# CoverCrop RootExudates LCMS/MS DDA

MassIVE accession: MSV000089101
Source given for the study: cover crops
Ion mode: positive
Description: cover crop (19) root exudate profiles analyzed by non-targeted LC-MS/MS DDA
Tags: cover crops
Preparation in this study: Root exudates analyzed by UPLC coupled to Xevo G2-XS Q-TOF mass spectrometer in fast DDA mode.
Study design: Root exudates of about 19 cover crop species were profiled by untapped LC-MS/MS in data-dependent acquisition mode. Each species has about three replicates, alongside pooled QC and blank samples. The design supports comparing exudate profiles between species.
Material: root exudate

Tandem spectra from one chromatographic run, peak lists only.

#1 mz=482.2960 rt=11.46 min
# Ion m/z | int %
89.0613 | 21
123.1157 | 18
133.0892 | 28
189.0150 | 12
221.1366 | 27
283.1263 | 17
328.1424 | 14
394.2838 | 11
397.2841 | 12
398.2667 | 13
398.8692 | 17
425.2313 | 12
425.2713 | 14
429.2878 | 13
441.2967 | 100
442.2958 | 19
450.3325 | 13
465.2044 | 12

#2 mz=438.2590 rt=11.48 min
# Ion m/z | int %
175.1445 | 57
184.0242 | 37
222.1304 | 40
239.1517 | 43
250.9846 | 47
315.3084 | 40
321.2067 | 33
327.1427 | 100
327.1559 | 50
346.1475 | 32
348.2710 | 33
352.2516 | 33
354.9694 | 68
374.7513 | 45
382.1705 | 58
395.2910 | 37
397.2230 | 48
398.2122 | 68

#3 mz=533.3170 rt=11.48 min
# Ion m/z | int %
117.0577 | 24
117.0959 | 45
131.0498 | 54
135.0875 | 22
155.0113 | 24
174.1266 | 21
249.0474 | 18
275.0023 | 18
277.1420 | 41
287.2439 | 26
308.1175 | 28
373.2118 | 19
378.0052 | 19
403.1865 | 19
408.3279 | 33
436.2466 | 47
493.2938 | 100
493.3242 | 71

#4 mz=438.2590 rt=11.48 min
# Ion m/z | int %
115.9666 | 45
133.0881 | 96
167.0204 | 47
180.1050 | 36
183.0482 | 56
219.0430 | 40
229.0035 | 38
256.1528 | 36
278.1528 | 51
293.2478 | 62
309.1679 | 44
335.8535 | 38
365.2465 | 45
383.2009 | 49
397.2154 | 100
398.1970 | 45
399.2273 | 60
421.2828 | 36

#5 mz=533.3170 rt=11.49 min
# Ion m/z | int %
117.0868 | 44
127.0726 | 23
214.9696 | 21
217.0380 | 23
264.1447 | 24
280.2159 | 39
333.2558 | 29
379.1797 | 34
389.2228 | 21
391.1932 | 28
411.8104 | 24
418.1960 | 46
436.2681 | 30
447.1664 | 35
452.4276 | 22
471.3553 | 29
493.3102 | 100
493.3302 | 47

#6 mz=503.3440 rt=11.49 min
# Ion m/z | int %
59.0458 | 20
59.0500 | 28
69.0728 | 12
81.0754 | 25
87.0424 | 12
99.0785 | 18
99.0910 | 22
117.0939 | 100
130.0434 | 14
137.1126 | 13
175.1332 | 62
278.9877 | 16
305.2438 | 15
316.8134 | 15
357.0385 | 13
366.2592 | 24
373.2887 | 14
422.9703 | 19

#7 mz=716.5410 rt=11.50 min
# Ion m/z | int %
87.0430 | 16
89.0608 | 31
117.0895 | 13
117.0938 | 29
133.0877 | 100
177.1121 | 46
197.2270 | 21
219.1137 | 18
221.1352 | 14
285.2959 | 23
309.1914 | 29
330.3064 | 12
459.2800 | 20
503.3091 | 30
655.5084 | 18
699.5181 | 38
699.5458 | 22
700.5306 | 23

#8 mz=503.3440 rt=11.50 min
# Ion m/z | int %
59.0478 | 36
59.0528 | 32
79.0650 | 10
99.0855 | 15
101.0997 | 12
108.0872 | 13
117.0912 | 100
128.1064 | 12
137.1044 | 10
175.1339 | 57
193.0006 | 9
247.0522 | 9
388.7400 | 9
442.2436 | 27
457.3213 | 17
464.2642 | 13
485.1835 | 15
503.3402 | 68

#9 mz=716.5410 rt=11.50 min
# Ion m/z | int %
89.0603 | 13
99.1172 | 8
117.0896 | 14
133.0876 | 100
133.0951 | 22
177.1020 | 7
177.1128 | 19
221.1329 | 10
222.1526 | 13
285.2786 | 15
285.2891 | 18
286.2953 | 12
309.1942 | 12
329.3044 | 15
503.2986 | 21
699.5233 | 29
700.5274 | 17
716.5438 | 47

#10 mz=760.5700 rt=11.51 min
# Ion m/z | int %
89.0652 | 7
117.0920 | 19
133.0899 | 47
177.1149 | 8
197.2178 | 8
219.1347 | 9
221.1323 | 10
265.1732 | 11
285.2800 | 42
329.3060 | 22
329.3181 | 12
522.1340 | 7
547.3186 | 10
610.3472 | 26
743.5433 | 17
743.5637 | 43
744.5644 | 25
760.5805 | 100

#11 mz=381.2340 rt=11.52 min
# Ion m/z | int %
95.0933 | 87
143.0241 | 100
165.0910 | 64
186.1396 | 56
198.9950 | 85
201.1646 | 59
209.0625 | 64
210.9222 | 59
223.0975 | 54
249.1107 | 67
254.8811 | 59
260.8420 | 54
282.2182 | 56
299.2453 | 100
300.1958 | 54
310.1544 | 54
341.2493 | 54
364.3630 | 77

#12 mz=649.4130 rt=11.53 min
# Ion m/z | int %
225.1163 | 31
238.2151 | 38
239.0638 | 39
295.1968 | 38
302.8204 | 45
328.0495 | 31
347.0166 | 31
350.7906 | 41
378.8913 | 39
410.1864 | 78
457.7725 | 31
477.2454 | 42
548.3873 | 41
597.3898 | 84
606.3804 | 38
631.3539 | 67
633.3990 | 100
647.2197 | 33

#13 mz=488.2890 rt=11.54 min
# Ion m/z | int %
109.1043 | 51
158.9645 | 17
161.0175 | 17
182.9036 | 20
272.1547 | 20
307.0401 | 16
324.7169 | 16
380.0240 | 16
384.2986 | 20
402.9651 | 17
406.2675 | 16
410.2033 | 36
448.2346 | 21
448.3080 | 20
458.3151 | 59
458.7956 | 18
459.3219 | 100
462.7116 | 37

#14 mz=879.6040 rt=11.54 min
# Ion m/z | int %
154.0815 | 2
189.0484 | 1
230.1174 | 1
484.7493 | 1
504.9657 | 1
545.2889 | 2
572.1558 | 2
724.8466 | 1
725.1546 | 1
754.6177 | 1
766.0140 | 1
788.1785 | 2
796.9719 | 1
797.9932 | 1
838.4149 | 3
865.6401 | 2
872.5388 | 1
879.6022 | 100

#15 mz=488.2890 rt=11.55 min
# Ion m/z | int %
117.0276 | 55
125.1018 | 74
133.0808 | 60
137.0598 | 48
177.0398 | 90
214.1338 | 60
217.1055 | 48
239.1739 | 48
265.2609 | 71
425.2975 | 79
446.3296 | 83
447.2776 | 60
448.1555 | 50
458.3036 | 100
470.3486 | 83
471.2344 | 95
471.3667 | 50
480.6680 | 60

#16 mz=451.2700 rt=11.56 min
# Ion m/z | int %
71.0833 | 22
89.0541 | 41
119.0860 | 26
133.0867 | 100
213.0858 | 24
219.1751 | 33
239.1552 | 41
326.2481 | 22
351.1959 | 26
363.1691 | 22
370.2039 | 26
371.1745 | 22
383.2027 | 41
387.2018 | 23
410.2608 | 51
411.2505 | 33
430.2878 | 35
430.7677 | 43

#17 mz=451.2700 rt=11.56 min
# Ion m/z | int %
83.0863 | 51
89.0600 | 98
133.0831 | 98
159.0522 | 51
169.0275 | 49
191.1730 | 51
197.2259 | 51
250.0335 | 49
302.0633 | 51
312.1682 | 56
318.2834 | 71
322.1506 | 56
359.3068 | 59
385.1258 | 51
410.2687 | 51
411.1720 | 59
411.3289 | 66
430.2632 | 100

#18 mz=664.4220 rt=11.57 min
# Ion m/z | int %
117.0876 | 39
147.1133 | 43
221.0647 | 100
256.0535 | 52
301.0272 | 50
317.0141 | 39
393.2237 | 46
417.3803 | 39
475.3346 | 50
529.7924 | 48
543.9089 | 41
551.3270 | 57
606.7532 | 65
607.4409 | 61
623.0125 | 46
624.2600 | 52
638.5274 | 52
646.4307 | 76

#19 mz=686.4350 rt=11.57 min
# Ion m/z | int %
73.0279 | 44
117.0894 | 79
131.1137 | 52
133.0851 | 81
155.1793 | 46
250.1740 | 48
300.2032 | 58
301.0600 | 50
301.0818 | 42
371.1638 | 42
383.2576 | 98
459.2879 | 46
466.7437 | 52
542.2591 | 100
605.2197 | 83
615.2364 | 42
643.3358 | 50
662.3243 | 48

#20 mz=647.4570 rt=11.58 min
# Ion m/z | int %
153.0688 | 63
165.0889 | 38
216.9266 | 100
235.1553 | 51
307.1118 | 31
310.1554 | 34
314.7842 | 45
319.2315 | 38
380.7924 | 45
437.1232 | 46
505.3228 | 32
521.9861 | 32
524.9532 | 38
529.3970 | 37
531.4088 | 48
567.3385 | 34
575.1622 | 32
630.7079 | 38

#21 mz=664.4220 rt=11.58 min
# Ion m/z | int %
265.1675 | 1
330.2800 | 1
339.2254 | 1
365.2731 | 1
379.1753 | 2
383.9309 | 1
472.8843 | 1
473.7607 | 1
516.3564 | 1
549.6387 | 2
561.3732 | 1
563.2854 | 1
586.7200 | 1
596.0117 | 1
606.2625 | 2
608.3612 | 1
639.8024 | 1
664.4318 | 100

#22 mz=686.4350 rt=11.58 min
# Ion m/z | int %
84.0119 | 49
99.1164 | 25
177.1135 | 100
199.2057 | 25
213.2327 | 40
244.1378 | 42
257.2438 | 25
257.2556 | 47
313.0110 | 32
366.7258 | 32
428.2380 | 26
498.8139 | 33
520.9692 | 27
535.2975 | 48
560.9061 | 35
626.2716 | 41
636.8239 | 26
641.2526 | 26

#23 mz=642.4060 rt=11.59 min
# Ion m/z | int %
71.0833 | 26
110.1079 | 37
191.1311 | 43
257.2443 | 31
277.0009 | 28
288.1159 | 41
299.2166 | 57
441.2371 | 30
443.1377 | 32
481.3782 | 26
503.0105 | 26
548.0519 | 32
602.0357 | 31
607.3140 | 32
607.3691 | 26
614.8736 | 31
625.1975 | 38
637.6988 | 100

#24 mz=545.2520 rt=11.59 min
# Ion m/z | int %
123.1184 | 39
140.0712 | 51
173.1366 | 41
243.0727 | 37
261.1196 | 88
266.9172 | 45
281.9975 | 47
304.2196 | 37
347.2675 | 45
401.1555 | 51
419.0858 | 37
423.3419 | 43
425.3289 | 37
426.3317 | 100
437.1843 | 41
444.7961 | 37
489.1760 | 49
518.2548 | 45

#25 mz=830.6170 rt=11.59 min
# Ion m/z | int %
101.0929 | 5
115.0778 | 5
157.1208 | 100
157.1306 | 41
175.1320 | 13
215.1637 | 37
215.1744 | 6
331.2458 | 5
399.3410 | 5
407.3030 | 7
462.2383 | 6
507.7311 | 6
524.3904 | 9
782.5471 | 7
784.3421 | 6
813.5406 | 5
813.5944 | 9
830.6211 | 56

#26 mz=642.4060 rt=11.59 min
# Ion m/z | int %
59.0511 | 52
164.9256 | 38
191.1390 | 57
217.1941 | 33
227.1277 | 36
345.0303 | 100
345.2937 | 36
345.3076 | 65
349.3062 | 64
353.2051 | 43
358.3406 | 35
396.2853 | 48
516.3431 | 32
525.3525 | 46
583.4203 | 38
597.2368 | 48
627.4296 | 35
630.2870 | 35

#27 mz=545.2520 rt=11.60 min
# Ion m/z | int %
194.9996 | 18
221.0845 | 20
248.1370 | 21
270.8963 | 18
284.2071 | 26
292.1887 | 21
301.1619 | 19
369.2022 | 25
422.7260 | 21
425.3293 | 100
463.1328 | 18
488.3166 | 32
496.8240 | 19
527.3409 | 19
535.1039 | 20

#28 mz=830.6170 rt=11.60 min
# Ion m/z | int %
59.0489 | 9
99.0809 | 7
101.0934 | 5
115.0769 | 4
117.0968 | 5
135.1246 | 8
157.1235 | 61
215.1648 | 24
216.1828 | 8
233.1767 | 5
273.2028 | 17
407.3109 | 5
468.3120 | 4
538.2813 | 4
545.4050 | 4
645.3205 | 4
708.9482 | 4
830.6279 | 100

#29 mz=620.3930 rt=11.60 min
# Ion m/z | int %
112.1122 | 46
115.8864 | 100
151.0755 | 39
175.1388 | 63
211.1232 | 42
254.9676 | 49
256.1285 | 39
265.1550 | 42
299.2100 | 58
324.7882 | 42
427.2457 | 53
525.8400 | 39
535.1808 | 44
579.9863 | 44
582.3923 | 42
586.3073 | 44
590.3039 | 51
594.3289 | 46

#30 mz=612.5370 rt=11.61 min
# Ion m/z | int %
177.1206 | 3
196.8697 | 4
207.1345 | 5
227.1907 | 10
255.2295 | 81
256.2333 | 15
276.2336 | 3
283.2634 | 100
283.2909 | 5
284.2663 | 9
335.2507 | 7
385.4064 | 4
524.3573 | 4
533.8458 | 5
545.2792 | 19
567.3165 | 3
593.3987 | 7
594.4689 | 10

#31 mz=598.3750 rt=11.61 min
# Ion m/z | int %
60.0538 | 48
81.0671 | 52
87.0820 | 75
101.1032 | 100
111.1179 | 59
117.0898 | 48
131.1178 | 50
178.9914 | 61
263.1766 | 98
417.2518 | 57
418.2198 | 68
420.8640 | 100
480.1522 | 52
488.3714 | 50
516.4886 | 64
531.2778 | 61
558.2606 | 55
581.3056 | 50

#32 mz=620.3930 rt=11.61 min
# Ion m/z | int %
273.1714 | 77
276.1765 | 100
286.1415 | 77
312.9121 | 68
323.1285 | 84
413.2753 | 77
462.0468 | 77
478.2173 | 74
502.3242 | 100
538.9583 | 71
549.4771 | 68
557.3549 | 90
562.1865 | 81
563.8527 | 68
574.3382 | 77
579.2961 | 68
593.2955 | 81
600.5645 | 87

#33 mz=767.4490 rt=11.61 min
# Ion m/z | int %
143.0618 | 1
163.1186 | 3
380.1703 | 1
382.6878 | 1
384.7130 | 2
466.2351 | 1
486.0346 | 1
501.0182 | 1
543.3707 | 1
563.3025 | 2
567.8326 | 1
599.3470 | 3
685.3660 | 1
700.3745 | 1
749.4224 | 1
753.0516 | 2
754.0452 | 1
767.4517 | 100

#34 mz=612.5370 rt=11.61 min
# Ion m/z | int %
255.2290 | 61
255.2428 | 35
283.2648 | 100
284.2654 | 7
284.2742 | 5
307.1673 | 5
311.2935 | 13
397.0913 | 6
437.3061 | 7
450.2218 | 5
466.1601 | 7
530.9877 | 6
531.2715 | 5
545.2805 | 51
546.2926 | 6
564.3252 | 6
570.3392 | 6
583.3888 | 9

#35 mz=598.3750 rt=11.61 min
# Ion m/z | int %
89.0698 | 42
90.0653 | 36
91.9846 | 63
109.1036 | 43
113.1324 | 40
115.0778 | 77
117.0948 | 100
131.1124 | 64
136.0804 | 32
175.1342 | 39
241.1613 | 29
243.9437 | 43
385.1057 | 43
402.3590 | 29
415.2285 | 36
439.2812 | 35
510.8247 | 32
555.3247 | 44

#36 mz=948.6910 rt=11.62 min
# Ion m/z | int %
101.0545 | 20
101.0623 | 30
159.1017 | 7
175.1315 | 7
217.1447 | 19
218.1585 | 7
233.1722 | 6
275.1935 | 22
362.7666 | 6
391.2744 | 7
397.0881 | 6
483.0922 | 6
518.3518 | 6
545.2883 | 13
756.4876 | 6
757.5410 | 9
866.9401 | 7
948.6823 | 100

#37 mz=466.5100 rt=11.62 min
# Ion m/z | int %
142.9957 | 16
151.0137 | 16
155.0780 | 19
161.0193 | 21
178.9038 | 16
207.1309 | 60
260.1227 | 16
284.1290 | 16
361.2909 | 51
363.2342 | 23
385.1795 | 20
409.2587 | 16
421.1988 | 16
421.3319 | 19
425.2153 | 43
425.2715 | 34
426.2371 | 17
427.2111 | 100

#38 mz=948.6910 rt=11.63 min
# Ion m/z | int %
101.0604 | 63
173.1157 | 8
217.1492 | 23
233.1729 | 14
275.1799 | 5
473.3074 | 6
487.0496 | 5
496.9505 | 6
737.5353 | 7
804.3486 | 7
821.5714 | 6
866.9219 | 8
890.9031 | 6
948.6863 | 100

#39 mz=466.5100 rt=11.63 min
# Ion m/z | int %
95.0841 | 50
95.0919 | 56
101.0610 | 67
170.0060 | 61
198.9435 | 44
205.0952 | 70
247.9270 | 100
267.2192 | 46
276.2343 | 43
283.2414 | 46
294.1860 | 44
296.1014 | 83
314.2121 | 52
349.2804 | 50
386.3474 | 43
420.3885 | 61
427.2087 | 78
427.2239 | 70

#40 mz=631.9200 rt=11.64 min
# Ion m/z | int %
173.1379 | 43
191.1334 | 41
206.9072 | 54
233.1807 | 72
266.0901 | 39
267.1749 | 39
275.8937 | 61
305.1912 | 41
333.1796 | 59
340.3843 | 39
351.3131 | 41
419.6915 | 43
478.2791 | 43
550.9661 | 43
571.9304 | 50
586.2325 | 63
592.2859 | 61
598.4085 | 100

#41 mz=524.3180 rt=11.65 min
# Ion m/z | int %
151.1382 | 100
181.0351 | 46
205.0416 | 46
205.0802 | 54
225.9403 | 48
239.1491 | 40
255.1136 | 42
267.9252 | 46
295.2674 | 50
323.0408 | 54
381.1376 | 48
396.2867 | 54
412.2050 | 79
429.7152 | 42
441.2003 | 40
465.3654 | 52
485.2883 | 48
489.3684 | 85

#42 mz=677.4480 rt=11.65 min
# Ion m/z | int %
104.1075 | 13
107.9587 | 11
131.0728 | 13
140.0756 | 14
269.1060 | 12
301.0661 | 11
329.1581 | 14
354.2668 | 16
393.7221 | 10
407.4775 | 13
447.2866 | 11
467.7983 | 14
598.9108 | 11
607.5237 | 21
615.5060 | 44
637.2903 | 14
642.4296 | 18
677.4518 | 100

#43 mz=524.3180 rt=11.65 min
# Ion m/z | int %
118.0933 | 45
205.0235 | 43
225.0070 | 43
233.1718 | 77
242.1878 | 45
251.1224 | 45
303.2184 | 53
381.2175 | 100
426.3515 | 53
432.3824 | 66
433.2497 | 51
438.2871 | 43
444.2226 | 49
463.1168 | 85
474.2774 | 53
474.7813 | 45
483.2010 | 98
507.2625 | 49

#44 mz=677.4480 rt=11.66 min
# Ion m/z | int %
64.9750 | 74
131.0770 | 71
237.0329 | 68
240.1405 | 100
251.1402 | 65
254.8322 | 81
278.2998 | 74
309.1595 | 74
314.8586 | 87
334.9492 | 81
339.1388 | 94
373.1059 | 68
385.2314 | 65
411.9079 | 81
457.2710 | 68
596.9406 | 65
639.3640 | 77
649.4282 | 74

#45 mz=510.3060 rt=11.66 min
# Ion m/z | int %
80.9550 | 55
156.1463 | 44
172.1143 | 75
177.1637 | 26
184.1831 | 62
256.2577 | 57
274.1743 | 36
325.9771 | 35
353.1966 | 31
415.7001 | 27
423.8219 | 34
427.2183 | 61
447.3729 | 29
457.4528 | 29
487.3165 | 58
487.8218 | 40
487.8386 | 100
496.3468 | 51

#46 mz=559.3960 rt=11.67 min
# Ion m/z | int %
177.1176 | 37
222.1076 | 23
222.1172 | 41
222.1253 | 42
267.0843 | 23
330.2356 | 25
346.2615 | 22
389.2449 | 35
392.1636 | 30
394.2047 | 28
437.8214 | 21
441.9027 | 28
499.3118 | 21
505.4002 | 21
513.3111 | 31
517.3160 | 21
550.6225 | 22
559.3905 | 100

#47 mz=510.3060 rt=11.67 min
# Ion m/z | int %
162.0857 | 57
166.0893 | 60
222.1571 | 50
263.1711 | 71
265.9434 | 69
279.0872 | 48
309.2768 | 52
330.7191 | 57
341.1644 | 67
342.1927 | 100
350.1209 | 86
411.2320 | 55
415.2270 | 86
428.2468 | 62
448.3173 | 88
449.4688 | 52
481.5631 | 48
487.3327 | 79

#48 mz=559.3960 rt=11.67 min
# Ion m/z | int %
131.0728 | 17
147.1219 | 20
152.1212 | 19
179.1190 | 18
222.0443 | 15
222.1187 | 44
222.1284 | 100
223.1290 | 14
279.9857 | 14
379.2181 | 15
384.2183 | 20
396.4850 | 17
397.1922 | 40
434.1379 | 15
454.2510 | 18
519.2401 | 20
526.3411 | 35
541.3508 | 21

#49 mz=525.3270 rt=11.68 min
# Ion m/z | int %
80.9456 | 49
133.0882 | 100
133.0947 | 85
177.1127 | 47
183.1781 | 62
242.9443 | 51
285.8658 | 53
327.2091 | 64
337.0659 | 68
341.1061 | 51
345.1137 | 76
373.0990 | 53
439.7957 | 68
443.3583 | 59
463.2766 | 59
480.3358 | 57
492.9449 | 49
516.6268 | 68

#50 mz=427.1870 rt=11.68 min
# Ion m/z | int %
99.0839 | 24
128.0441 | 22
128.1105 | 29
142.9434 | 45
171.1024 | 38
199.1141 | 27
203.0688 | 22
221.1011 | 30
241.1216 | 44
275.2032 | 27
327.1049 | 60
340.2467 | 26
347.2506 | 27
381.3025 | 23
384.2997 | 27
386.2057 | 100
387.2535 | 64
407.1896 | 23

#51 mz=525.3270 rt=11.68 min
# Ion m/z | int %
133.0825 | 55
133.0896 | 77
139.9090 | 34
142.0917 | 37
171.1504 | 30
177.1131 | 40
221.1439 | 43
223.1905 | 42
224.1764 | 49
274.2801 | 39
301.1798 | 31
348.0251 | 37
409.2471 | 34
431.4055 | 49
438.3563 | 52
443.8087 | 43
466.3517 | 58
484.1038 | 100

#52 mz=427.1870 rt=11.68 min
# Ion m/z | int %
74.0956 | 26
91.0516 | 32
109.0981 | 22
121.0648 | 22
142.9301 | 29
142.9379 | 42
163.0799 | 88
201.1216 | 27
213.0889 | 23
262.2427 | 23
268.1317 | 36
297.1878 | 23
299.1133 | 26
315.2398 | 28
329.1729 | 23
380.1939 | 24
387.1782 | 29
387.2681 | 100

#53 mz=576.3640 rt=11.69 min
# Ion m/z | int %
59.0461 | 29
117.0901 | 42
131.0720 | 53
204.9838 | 100
473.2157 | 51

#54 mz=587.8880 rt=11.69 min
# Ion m/z | int %
131.0693 | 100
147.0022 | 34
166.0879 | 76
249.1421 | 32
259.0135 | 34
260.0353 | 37
306.1811 | 34
334.9529 | 87
358.3889 | 65
384.2169 | 39
389.2141 | 39
398.7138 | 52
481.2209 | 37
509.3021 | 58
516.1332 | 32
539.1693 | 34
555.3456 | 92
565.3170 | 32

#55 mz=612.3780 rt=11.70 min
# Ion m/z | int %
199.0843 | 28
280.1709 | 32
311.1900 | 31
339.8246 | 100
349.1386 | 28
388.3264 | 42
398.3697 | 28
400.7834 | 46
412.1674 | 57
413.2621 | 34
413.8662 | 28
534.2430 | 41
538.3596 | 31
557.3742 | 36
566.3597 | 63
571.3024 | 52
571.3410 | 39
577.8785 | 28

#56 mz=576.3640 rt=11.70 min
# Ion m/z | int %
576.3829 | 100
576.6929 | 1

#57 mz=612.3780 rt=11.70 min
# Ion m/z | int %
105.0742 | 76
109.1035 | 50
133.0898 | 48
203.0756 | 44
273.1234 | 46
295.9276 | 44
327.8205 | 44
378.9763 | 48
384.1649 | 53
438.1152 | 53
439.2753 | 46
514.6138 | 53
532.9659 | 55
562.2736 | 55
576.3748 | 44
576.3942 | 100
594.4211 | 57
595.4576 | 57

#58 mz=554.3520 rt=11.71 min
# Ion m/z | int %
117.0986 | 64
266.1779 | 54
302.8351 | 56
315.2915 | 71
462.4909 | 100

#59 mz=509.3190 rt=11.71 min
# Ion m/z | int %
196.0882 | 23
197.0761 | 28
203.0209 | 39
254.9518 | 30
285.1759 | 26
315.1867 | 29
335.0404 | 25
414.8613 | 29
426.1796 | 33
440.3015 | 27
453.1806 | 38
463.3240 | 25
468.2743 | 27
469.3115 | 26
487.3282 | 47
491.3147 | 26
502.1222 | 25
509.3184 | 100

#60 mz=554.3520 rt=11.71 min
# Ion m/z | int %
117.0959 | 100
117.1041 | 80
302.2795 | 70
450.9503 | 64
470.0689 | 64
